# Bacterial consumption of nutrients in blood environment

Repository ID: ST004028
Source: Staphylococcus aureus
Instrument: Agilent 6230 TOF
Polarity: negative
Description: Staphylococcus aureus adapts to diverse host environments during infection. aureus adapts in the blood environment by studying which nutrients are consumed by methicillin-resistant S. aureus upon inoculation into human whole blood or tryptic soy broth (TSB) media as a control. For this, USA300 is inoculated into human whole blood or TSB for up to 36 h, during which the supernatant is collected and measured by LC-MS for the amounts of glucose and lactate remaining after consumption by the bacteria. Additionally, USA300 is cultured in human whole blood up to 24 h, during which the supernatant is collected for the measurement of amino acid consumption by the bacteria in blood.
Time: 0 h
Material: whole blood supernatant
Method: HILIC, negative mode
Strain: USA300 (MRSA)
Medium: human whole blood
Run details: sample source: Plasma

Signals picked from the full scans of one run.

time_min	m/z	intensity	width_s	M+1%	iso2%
3.04	861.708	6.8e3	27	67	-
3.06	505.245	1.1e4	18	-	-
3.06	596.237	9.1e3	11	-	-
3.06	204.981	8.7e3	10	-	-
3.06	1037.989	8.4e3	18	-	-
3.06	847.694	7.5e3	41	61	-
3.06	164.007	7.4e3	24	-	-
3.06	323.030	7.2e3	28	-	-
3.07	299.146	1.3e4	20	-	-
3.07	240.007	1.3e4	29	-	-
3.07	1011.654	1.1e4	33	69	-
3.07	167.018	1.0e4	58	-	-
3.07	221.949	9.9e3	13	-	-
3.07	301.070	9.8e3	35	-	-
3.07	180.838	7.5e3	100	-	-
3.07	301.133	7.0e3	27	-	-
3.07	254.914	6.9e3	36	-	-
3.09	574.254	2.7e4	11	34	-
3.09	252.908	9.6e3	45	-	-
3.09	236.090	8.2e3	27	-	-
3.09	161.001	7.7e3	39	-	-
3.09	396.138	7.4e3	21	-	-
3.09	253.051	6.6e3	8	-	-
3.11	208.938	2.4e4	9	-	-
3.11	293.053	1.3e4	12	-	-
3.11	147.025	1.2e4	31	-	-
3.11	534.237	1.0e4	12	-	-
3.11	264.937	1.0e4	8	-	-
3.11	317.027	7.3e3	33	-	-
3.12	452.276	3.5e4	11	24	-
3.12	178.840	1.5e4	103	-	-
3.12	550.251	1.4e4	12	-	-
3.12	323.097	1.2e4	17	-	-
3.12	214.008	1.0e4	46	-	-
3.12	219.047	9.4e3	14	-	-
3.12	818.398	7.5e3	8	-	-
3.12	336.886	7.4e3	22	-	-
3.14	154.925	1.9e4	77	-	-
3.14	176.947	1.5e4	7	-	-
3.14	1022.513	8.0e3	9	-	-
3.14	178.927	6.2e3	6	-	-
3.16	201.801	1.5e4	71	-	-
3.16	161.912	8.2e3	94	-	-
3.16	204.033	7.9e3	34	-	-
3.16	323.162	7.1e3	43	-	-
3.16	175.033	7.1e3	8	-	-
3.16	588.110	7.0e3	48	-	-
3.17	165.020	2.5e4	92	-	-
3.17	431.131	6.8e3	24	-	-
3.17	314.166	6.4e3	55	-	-
3.19	235.089	1.3e4	29	-	-
3.19	424.171	7.9e3	41	-	-
3.19	128.034	6.7e3	81	-	-
3.19	270.907	6.4e3	12	-	-
3.21	212.016	1.0e4	24	-	-
3.21	400.915	6.6e3	17	-	-
3.22	437.046	1.4e4	19	-	-
3.22	160.968	1.3e4	92	-	-
3.22	440.093	9.3e3	26	-	-
3.22	223.900	8.2e3	28	-	-
3.22	617.005	8.2e3	18	-	-
3.22	366.153	7.2e3	11	-	-
3.24	269.129	2.0e4	108	-	-
3.24	157.976	8.7e3	17	-	-
3.24	362.941	7.6e3	97	-	-
3.24	499.042	6.8e3	17	-	-
3.26	141.923	7.4e3	118	-	-
3.27	378.237	1.6e4	14	-	-
3.27	176.944	1.6e4	35	-	-
3.27	328.115	1.3e4	28	-	-
3.27	299.141	9.4e3	10	-	-
3.27	719.201	9.3e3	11	-	-
3.27	174.963	8.6e3	16	-	-
3.27	164.005	8.1e3	9	-	-
3.27	230.013	7.4e3	17	-	-
3.27	597.162	6.7e3	18	-	-
3.29	435.044	2.0e4	19	-	-
3.29	162.838	2.0e4	90	-	-
3.29	311.050	1.7e4	9	-	-
3.29	445.073	1.3e4	15	-	-
3.29	174.835	9.8e3	83	-	-
3.29	293.074	9.5e3	8	-	-
3.29	555.002	8.0e3	18	-	-
3.31	339.096	2.4e4	14	23	-
3.31	341.100	1.0e4	14	-	-
3.32	133.939	2.2e4	9	-	-
3.32	173.991	1.1e4	9	-	-
3.32	138.883	1.0e4	14	-	-
3.32	139.013	1.0e4	18	-	-
3.32	355.123	8.0e3	29	-	-
3.32	202.017	6.2e3	6	-	-
3.32	487.133	6.2e3	28	-	-
3.34	200.096	2.1e4	69	-	-
3.34	70.946	1.3e4	78	-	-
3.34	581.209	1.1e4	14	-	-
3.34	365.157	7.6e3	26	-	-
3.34	224.504	6.8e3	14	-	-
3.34	401.945	6.3e3	36	-	-
3.36	133.942	2.1e4	9	-	-
3.36	202.093	1.3e4	75	-	-
3.36	172.836	1.2e4	40	-	-
3.36	475.153	7.3e3	13	-	-
3.36	959.988	6.8e3	107	-	-
3.37	221.901	2.1e4	82	-	-
3.37	167.835	1.3e4	79	-	-
3.37	600.527	8.2e3	74	-	-
3.37	366.148	7.7e3	10	-	-
3.37	187.011	7.5e3	7	-	-
3.37	329.152	6.8e3	8	-	-
3.37	390.214	6.3e3	19	-	-
3.39	277.070	3.7e4	10	-	-
3.39	304.089	2.8e4	10	22	-
3.39	267.098	9.8e3	12	-	-
3.39	204.978	9.2e3	24	-	-
3.39	236.091	8.0e3	11	-	-
3.39	422.132	7.1e3	17	-	-
3.39	353.142	6.9e3	16	-	-
3.39	511.057	6.6e3	11	-	-
3.39	278.088	6.5e3	9	-	-
3.39	574.497	6.4e3	65	-	-
3.39	371.119	6.3e3	38	-	-
3.41	160.841	2.2e4	92	-	-
3.41	235.092	1.3e4	44	-	-
3.41	164.009	8.3e3	14	-	-
3.41	271.065	6.4e3	12	-	-
3.42	469.122	1.2e4	10	-	-
3.42	223.899	7.3e3	45	-	-
3.44	171.054	2.8e4	57	-	-
3.44	401.129	2.5e4	15	25	-
3.44	259.814	1.9e4	47	-	-
3.44	823.552	1.6e4	13	53	-
3.44	279.069	1.4e4	10	-	-
3.44	156.922	8.5e3	72	-	-
3.46	571.496	3.5e4	68	44	40
3.46	130.955	3.0e4	86	-	-
3.46	420.129	1.8e4	17	-	-
3.46	453.103	1.7e4	17	-	-
3.46	240.098	1.7e4	106	-	-
3.46	383.143	1.0e4	41	-	-
3.46	551.364	9.1e3	76	49	-
3.46	84.004	7.2e3	7	-	-
3.46	239.043	7.1e3	14	-	-
3.46	183.030	6.9e3	12	-	-
3.46	72.993	6.7e3	81	-	-
3.47	498.304	2.3e4	86	-	-
3.47	439.238	1.3e4	45	-	-
3.47	207.013	1.1e4	20	-	-
3.47	395.127	9.4e3	7	-	-
3.47	449.062	9.2e3	13	-	-
3.47	97.965	9.1e3	55	-	-
3.47	270.912	8.6e3	27	-	-
3.47	385.138	8.5e3	78	-	-
3.47	451.054	7.1e3	12	-	-
3.47	251.073	6.8e3	9	-	-
3.49	144.033	2.4e4	83	-	-
3.49	146.030	1.8e4	93	-	-
3.49	524.327	1.1e4	44	-	-
3.49	369.122	1.1e4	70	-	-
3.49	323.096	1.0e4	9	-	-
3.49	399.946	9.8e3	42	-	-
3.49	219.052	7.7e3	50	-	-
3.49	236.090	6.9e3	62	-	-
3.51	257.817	2.9e4	51	-	-
3.51	410.160	1.0e4	47	-	-
3.51	679.392	6.7e3	43	-	-
3.51	431.129	6.4e3	39	-	-
3.52	138.885	1.1e4	23	-	-
3.52	161.041	7.7e3	117	-	-
3.52	164.835	7.2e3	82	-	-
3.52	975.604	6.7e3	54	-	-
3.54	598.515	3.4e4	80	-	-
3.54	599.523	2.6e4	76	-	-
3.54	133.940	2.1e4	51	-	-
3.54	157.978	1.4e4	46	-	-
3.54	738.455	1.2e4	67	35	-
3.54	275.070	9.7e3	10	-	-
3.54	174.968	8.1e3	6	-	-
3.54	309.151	7.2e3	6	-	-
3.54	764.478	6.3e3	63	-	-
3.56	157.008	1.6e4	102	-	-
3.56	311.049	1.5e4	9	-	-
3.56	343.885	1.0e4	39	-	-
3.56	100.002	8.9e3	83	-	-
3.56	395.133	7.8e3	18	-	-
3.56	148.027	6.9e3	71	-	-
3.56	505.327	6.2e3	15	-	-
3.57	203.047	8.3e3	9	-	-
3.57	601.526	6.2e3	70	-	-
3.59	169.833	1.6e4	78	-	-
3.59	268.901	1.2e4	44	-	-
3.59	379.152	8.0e3	19	-	-
3.59	72.943	7.9e3	79	-	-
3.59	252.905	7.3e3	9	-	-
3.61	762.472	3.1e4	54	-	-
3.61	137.891	3.0e4	85	-	-
3.61	626.546	1.3e4	81	58	-
3.61	204.983	9.1e3	8	-	-
3.61	171.006	8.4e3	33	-	-
3.61	164.006	7.2e3	7	-	-
3.61	699.476	6.9e3	76	66	-
